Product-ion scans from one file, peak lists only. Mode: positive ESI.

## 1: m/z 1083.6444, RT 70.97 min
strong (>30%): 104.1069 1083.6388
medium (5-30%): 86.0948 542.3164 564.3121 1022.5302 1064.6185
weak (<5%): 104.1442 1029.1671 1064.4390

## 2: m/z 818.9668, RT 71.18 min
strong (>30%): 104.1065 520.3357 544.3376
medium (5-30%): 184.0691 502.3231 520.2328 521.3431 542.2330 545.3405 546.3405 574.2415 576.2515 658.1710 677.3571 678.3775 701.3626 758.3309
weak (<5%): 45.0352 185.0402 375.9390 418.0442 520.2908 522.3534 522.7496 526.3384 527.3246 545.2576 558.2831 650.3163 702.3622 703.5693 813.3329

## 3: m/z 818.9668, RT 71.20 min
strong (>30%): 104.1062 520.3395
medium (5-30%): 124.9976 133.0852 184.0742 185.0718 360.9668 502.3281 521.3408 526.3208 544.3415 546.3502 574.2457 677.3580 701.3734 701.7748 703.3534 757.1601
weak (<5%): 416.9566 483.2304 598.2542 698.2485 702.3519 814.3312

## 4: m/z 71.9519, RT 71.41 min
strong (>30%): 41.0257 42.0330 44.0497 55.9346 56.0417 56.0495 57.0525 71.9516
medium (5-30%): 55.9571
weak (<5%): 56.0769 57.0736

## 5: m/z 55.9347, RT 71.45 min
strong (>30%): 55.9349
medium (5-30%): 41.0267
weak (<5%): 41.0524 43.0181 54.0353

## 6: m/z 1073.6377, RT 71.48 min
strong (>30%): 548.2742
medium (5-30%): 104.1081 136.0758 518.3221 542.3246 549.2758 566.3135 567.3138 1041.6028
weak (<5%): 105.1117 288.1599 296.1247 505.2321 546.3434 569.3448 590.3159 591.3138 848.3524 1012.4893 1013.6758 1014.6542 1051.6271 1061.6423 1062.6448

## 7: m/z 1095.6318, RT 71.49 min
strong (>30%): 568.3403 569.3395 570.3402
medium (5-30%): 551.3250 1095.6161
weak (<5%): 63.9083 104.1053 497.3138 507.2297 518.3182 526.2958 542.3082 550.3286 570.2544 570.5807 571.6469 591.3232 1035.6122

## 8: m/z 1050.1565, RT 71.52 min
strong (>30%): 496.3385 518.3203 1013.6475 1014.6482
medium (5-30%): 86.0963 104.1091 105.1121 459.2484 515.3101 519.3251 519.6158 524.0965 526.2940 530.3033 531.2361 543.3295 546.3528 549.2681 568.3437 590.3181 591.3145 687.4401
weak (<5%): 448.8748 497.3410 511.3455 518.2617 518.9675 548.2279 591.0457 592.3226 756.5367 793.0033 981.3520 1020.2723 1036.6183 1038.6495

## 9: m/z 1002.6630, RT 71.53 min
strong (>30%): 496.3373 508.3363 1002.6587
medium (5-30%): 104.1076 184.0725 518.3178 991.6612
weak (<5%): 198.0889 313.2625 478.3318 490.3207 490.9143 497.3302 510.3496 519.3240 520.3271 526.2944 599.4389 745.9946 755.0021 755.5014 762.4164 902.0292 987.9240 992.6436 1000.8414

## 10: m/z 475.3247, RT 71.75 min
strong (>30%): 120.9656 194.9998 237.1465 261.1420 311.2905 313.2742 433.2313
medium (5-30%): 86.0976 89.0690 98.9831 100.1127 131.0847 143.1060 151.0379 157.0983 164.0062 203.1426 205.1826 243.2031 259.1580 271.1643 273.2152 279.1526 287.1651 289.1731 290.1737 299.1989 307.1871 359.2885 361.2707 431.3087 431.3373 432.3146 457.2350 457.3214 457.3568

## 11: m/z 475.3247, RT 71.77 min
strong (>30%): 237.1450 261.1436 433.2302
medium (5-30%): 109.0995 120.9675 128.0522 131.1078 143.0722 151.0359 155.1422 164.0086 178.1283 195.0033 203.1818 213.1206 233.1077 238.1471 253.1383 271.1602 279.1530 281.1690 287.1616 288.8199 289.1755 290.1817 305.1697 307.1813 313.2392 313.2771 335.2212 337.1725 363.2834 413.2985 457.1942 457.2550 457.2812

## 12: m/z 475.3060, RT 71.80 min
strong (>30%): 475.3043
medium (5-30%): 120.9654 163.1462 237.1486 261.1449 262.1493 289.1751 307.1917 313.2767 433.2259
weak (<5%): 69.0712 84.0555 98.9818 150.1374 151.0333 161.1285 163.0767 164.0063 176.9870 179.1060 180.1835 211.1133 219.2097 279.1526 279.2001 281.1745 315.0941 317.2108 322.0201 369.1868 375.2589 379.0375 414.3283 429.1611 435.1078 457.2877

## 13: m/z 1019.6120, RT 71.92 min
strong (>30%): 542.3207
medium (5-30%): 104.1060 518.3204 543.3232 592.3311
weak (<5%): 86.0979 105.1114 483.2432 542.4512 567.3222 593.3388 1019.5989

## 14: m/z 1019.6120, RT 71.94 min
strong (>30%): 542.3205
medium (5-30%): 104.1071 518.3201 520.3383 543.3229 592.3373 1019.6166
weak (<5%): 105.1112 184.0703 496.3336 507.3702 521.3149 544.3195 566.3151 572.2610 593.3395 1015.3572 1016.6259

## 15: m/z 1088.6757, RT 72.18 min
strong (>30%): 568.3364 1088.6713
medium (5-30%): 104.1069 518.3195 542.3206 569.3397 1063.6718 1064.6659
weak (<5%): 70.0629 86.0963 105.1109 124.9986 146.9761 288.1510 290.1308 404.2775 483.2415 496.3358 509.2547 510.2608 519.3235 520.3383 521.3338 543.3224 544.3347 546.3568 569.9254 571.3467 593.3339 1021.1813 1050.9016 1062.6433 1064.2802 1065.6676 1065.8571 1084.6721

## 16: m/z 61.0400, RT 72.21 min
strong (>30%): 44.0147
medium (5-30%): 42.0333 43.0283

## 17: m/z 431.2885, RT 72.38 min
strong (>30%): 237.1438 261.1439 271.2047
medium (5-30%): 46.0650 107.0874 121.0989 123.0797 135.1159 159.1094 184.0750 191.1032 195.0671 201.0124 211.1247 213.1051 221.1137 229.1960 239.1593 247.1200 247.1642 253.1982 257.1832 263.1580 273.1804 289.2141 305.2469 309.1259 321.0397 329.2422 338.2958 345.1870 349.1617 376.2148 395.3297 413.3015 413.3331

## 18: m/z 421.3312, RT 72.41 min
strong (>30%): 45.0339 57.0708 69.0706 71.0863 85.1005 99.0813 141.1265 177.1629 247.2427 273.2167 361.3113 385.3086 403.3203 421.3250
medium (5-30%): 71.0492 89.0594 91.0546 105.0691 109.1019 121.1000 127.1119 131.0851 141.0678 173.1301 206.0334 241.1585 251.1991 259.2035 265.2177 279.2263 287.2372 291.2357 325.2465 343.2964 357.3134 367.2937

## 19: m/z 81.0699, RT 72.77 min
strong (>30%): 62.9636

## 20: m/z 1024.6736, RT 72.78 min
strong (>30%): 496.3379 497.3405 571.3611 991.6754 1003.6911
medium (5-30%): 518.9243 570.3474

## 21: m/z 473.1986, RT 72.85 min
strong (>30%): 135.1176 428.3594
medium (5-30%): 135.1481 184.0681 227.1360 310.3047 379.2857 433.9266 455.1963
weak (<5%): 310.3384

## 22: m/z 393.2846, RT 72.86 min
strong (>30%): 57.0706 97.9669 109.0998 147.1142 155.0083 273.2494 321.2372
medium (5-30%): 98.9821 151.1093 193.1511 245.2231 375.2775
weak (<5%): 109.1208 290.3359

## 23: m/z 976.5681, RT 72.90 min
strong (>30%): 518.3192
medium (5-30%): 459.2496 496.3388 497.3424 519.3224 523.3654
weak (<5%): 455.3874 480.3474 481.3518 498.3347 522.3560 763.9771 896.4448

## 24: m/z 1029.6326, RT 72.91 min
strong (>30%): 104.1059 496.3379 518.3211 534.2934
medium (5-30%): 184.0707 497.3398 519.3192 520.3096 534.2404 544.3356 545.3414 599.4372 673.2434 991.6622 992.5291 1013.6541 1014.6532 1015.6666
weak (<5%): 205.0842 257.2433 460.2481 508.3426 519.0729 522.3550 535.2835 546.3217 571.3636 579.3600 592.2811 592.3248 609.3038 654.3566 1014.2488

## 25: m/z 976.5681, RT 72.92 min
strong (>30%): 518.3207
medium (5-30%): 455.3907 496.3372 497.3445 519.3235 523.3620 937.0068
weak (<5%): 459.2448 480.3446 499.3304

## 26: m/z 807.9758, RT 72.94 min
strong (>30%): 104.1074 496.3384 570.3511
medium (5-30%): 184.0721 478.3259 497.3419 653.3594 654.3602 727.3774
weak (<5%): 86.0976 416.3424 431.2126 459.2419 479.3307 550.2596 552.3417 571.3605 624.2767 728.3718

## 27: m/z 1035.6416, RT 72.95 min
strong (>30%): 496.3402 497.3380 508.3348 518.3193 1035.6433
medium (5-30%): 104.1065 105.1088 177.1608 184.0689 479.3174 494.2397 498.3454 519.3263 522.3538 530.3070 533.3333 544.3373 570.3511 592.3325 643.3906 803.9703 807.4745 886.4062 932.5270 981.8531 1013.5693 1015.6263 1017.5955 1026.6564
weak (<5%): 169.1294 537.0145 540.8947 718.3222 718.3573 724.4868 1028.0311

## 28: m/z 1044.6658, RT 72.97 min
strong (>30%): 518.3203 522.3490
medium (5-30%): 104.1068 184.0717 185.0740 519.3240 523.3572
weak (<5%): 360.9735 459.2469 478.3283 496.3419 544.3278 673.2440 1017.6739 1018.6909

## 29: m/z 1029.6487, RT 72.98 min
strong (>30%): 104.1076 184.0707 496.3391 508.3360 518.3196 522.3552 534.2963
medium (5-30%): 86.0947 205.0845 497.3400 498.3445 519.3279 520.3398 536.3638 537.2485 544.3390 570.3382 592.3426 599.4307 625.4585 768.0126 799.4283 810.9143 991.6761 1004.6426 1013.6519 1014.6458 1017.6695
weak (<5%): 210.9250 515.2899 551.3077 569.3366 571.3474 594.3484 911.7675 944.3867

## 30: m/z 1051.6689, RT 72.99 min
strong (>30%): 518.3196 519.3236 1013.6534 1014.6547
medium (5-30%): 104.1067 459.2514 496.3382 520.3298 522.3553 523.3585 524.3591 544.3352 570.3594 592.3369 593.3376 1015.6631 1039.6672 1051.6693
weak (<5%): 105.1095 184.0721 185.0714 518.2087 518.2551 520.4232 545.3408 568.3285 584.3688 592.2844 594.3422 714.3875 1016.6658 1042.5762

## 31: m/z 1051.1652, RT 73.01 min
strong (>30%): 104.1069 518.3201 522.3510 523.3565 1013.6529
medium (5-30%): 86.0976 184.0717 185.0747 459.2415 519.3235 520.3351 524.3600 544.3325 570.3540 571.3516 592.3334 593.3416 1014.6532
weak (<5%): 198.0887 480.3387 496.3406 505.3450 519.4108 523.4413 530.3229 534.2582 545.3397 789.5006 1015.6492 1037.6459 1039.6599 1042.0594

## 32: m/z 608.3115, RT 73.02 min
strong (>30%): 104.1058 549.2326 574.7867 608.3106
medium (5-30%): 118.0955 174.0777 175.1452 184.0753 337.2794 352.1535 408.3038 476.1876 518.2303 520.2413 520.3348 544.3110 547.1507 550.2136 550.3685 562.2446 591.0239 592.3306
weak (<5%): 86.0950 140.0676 174.9276 246.0837 469.2325 483.2818 599.7759

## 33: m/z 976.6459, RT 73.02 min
strong (>30%): 496.3363 497.3430 518.3206
medium (5-30%): 104.1074 184.0733 454.3847 522.3527 523.3536 794.4312
weak (<5%): 120.9085 455.3846 480.3500 498.3465 544.3328 684.8600 720.2172 919.3686

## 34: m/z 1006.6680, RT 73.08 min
strong (>30%): 518.3224 544.3356
medium (5-30%): 387.2787 479.3259 480.3014 496.3350 496.6758 510.2857 522.3569 523.3466 528.3073 545.3135 545.3454 546.8526 568.3112 572.2746 788.9733 789.0018 789.4820 993.6485
weak (<5%): 104.1053 143.0717 184.0725 493.0460 506.3499 519.3224 520.3216 522.6937 544.2912 545.2817 560.8132 593.3358 991.6728 992.1875 992.6823 994.5898

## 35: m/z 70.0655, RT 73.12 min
strong (>30%): 42.0345 70.0656
weak (<5%): 42.0598

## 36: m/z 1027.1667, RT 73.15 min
strong (>30%): 104.1067 518.3198 544.3356 545.3376 546.3510 547.3565 1013.6507
medium (5-30%): 459.2401 518.3799 519.3250 520.3252 522.3561 523.3575 548.3611 1014.6514 1015.6624
weak (<5%): 184.0713 389.0900 460.2281 485.2631 486.2707 496.3349 522.3064 544.4260 545.4977 550.2415 568.3273 788.4769 980.4720 1013.8248

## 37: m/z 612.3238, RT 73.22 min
strong (>30%): 148.1136 188.1488 496.1590 496.3334 497.1708 498.1812 544.3395
medium (5-30%): 184.0684 238.1107 291.2513 337.2663 363.9588 430.1475 485.2519 485.2759 487.2102 499.1730 505.3293 509.2578 544.4139 546.3545 564.2929 612.3286
weak (<5%): 357.0786 377.0598 446.3293 553.2612

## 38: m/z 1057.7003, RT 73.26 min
strong (>30%): 546.3535 1057.6964
medium (5-30%): 104.1046 184.0717 512.3525 547.3513 569.3334
weak (<5%): 119.1249 412.1370 468.3656 496.3443 497.3391 518.3184 520.3379 528.3471 549.3606 568.3299 830.0076 838.4947

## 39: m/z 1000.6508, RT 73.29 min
strong (>30%): 496.3382 497.3409 518.3192
medium (5-30%): 104.1073 184.0729 546.3574 547.3591 568.3289
weak (<5%): 454.3905 455.3847 498.3522 507.2371 519.3293 522.3446 569.3347 588.2951 696.1581 712.2081 940.4108 941.6062

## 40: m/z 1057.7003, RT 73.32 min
strong (>30%): 104.1066 546.3514 568.3348 1057.6964
medium (5-30%): 105.1121 184.0716 512.3533 518.3215 519.3161 532.3127 547.3612 569.3404 570.3422 746.0624 1003.4833 1039.6522
weak (<5%): 468.3523 510.3587 520.3182 528.2565 528.3371 548.3484 549.3535 569.2670 569.4578 571.3458 586.2913 593.3533 604.2745 615.4286 645.2879 649.4539 1013.6284

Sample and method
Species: Homo sapiens
Acquired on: 6545 Q-TOF LC/MS
Study: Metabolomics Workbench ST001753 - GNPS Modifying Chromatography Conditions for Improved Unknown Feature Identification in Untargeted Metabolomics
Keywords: GNPS
